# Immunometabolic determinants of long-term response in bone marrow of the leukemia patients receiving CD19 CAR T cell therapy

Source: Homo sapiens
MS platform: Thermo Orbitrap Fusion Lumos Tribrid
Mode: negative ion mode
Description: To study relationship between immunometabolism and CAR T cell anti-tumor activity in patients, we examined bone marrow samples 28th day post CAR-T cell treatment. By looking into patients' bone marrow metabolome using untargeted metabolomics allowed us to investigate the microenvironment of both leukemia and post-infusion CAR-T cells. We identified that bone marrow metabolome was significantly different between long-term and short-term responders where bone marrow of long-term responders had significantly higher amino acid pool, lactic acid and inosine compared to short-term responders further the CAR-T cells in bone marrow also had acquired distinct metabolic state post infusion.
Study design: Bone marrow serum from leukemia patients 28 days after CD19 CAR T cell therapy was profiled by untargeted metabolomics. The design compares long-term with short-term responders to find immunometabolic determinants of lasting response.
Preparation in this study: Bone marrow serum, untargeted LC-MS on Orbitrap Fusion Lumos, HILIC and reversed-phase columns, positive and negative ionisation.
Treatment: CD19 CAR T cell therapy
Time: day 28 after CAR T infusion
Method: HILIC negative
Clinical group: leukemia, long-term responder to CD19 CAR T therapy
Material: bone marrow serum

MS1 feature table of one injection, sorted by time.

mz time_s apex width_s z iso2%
243.0334 51 2.5e5 3 - -
111.9473 51 1.5e5 2 - -
307.2667 51 7.4e4 3 - -
266.9640 51 1.0e6 2 - -
80.9652 51 7.0e5 3 - -
93.0346 51 6.2e5 3 - -
286.9325 51 5.3e5 3 - -
420.0799 51 5.2e5 2 - -
168.9895 51 4.9e5 2 - -
392.0483 51 3.6e5 2 - -
206.9757 51 3.4e5 5 - -
180.8829 51 3.1e5 3 - -
471.1698 51 2.5e5 2 - -
433.0750 51 2.3e5 3 - -
81.9531 51 2.2e5 3 - -
326.0013 51 1.8e5 2 - -
212.0022 51 1.7e5 3 - -
177.8881 51 1.5e5 2 - -
412.9779 51 1.5e5 3 - -
171.9836 51 1.4e5 3 - -
418.1365 51 1.3e5 2 - -
191.0017 51 1.1e5 3 - -
164.0353 51 7.4e4 30 - -
153.8689 51 6.7e4 4 - -
493.3364 52 6.0e5 2 - -
269.0102 52 5.9e5 5 - -
178.2957 52 3.0e5 2 - -
382.9877 52 2.0e5 2 - -
109.0295 52 3.8e5 3 - -
135.0088 52 2.3e5 2 - -
353.1999 52 1.5e5 3 - -
233.0126 52 1.4e5 4 - -
246.9625 52 7.3e4 4 - -
149.0096 53 1.3e6 5 - -
166.0405 53 5.0e5 5 - -
93.0013 53 3.8e5 5 - -
167.0377 53 3.3e5 4 - -
392.1175 53 2.1e5 2 - -
178.8805 53 2.1e5 5 - -
298.0473 53 2.0e5 5 - -
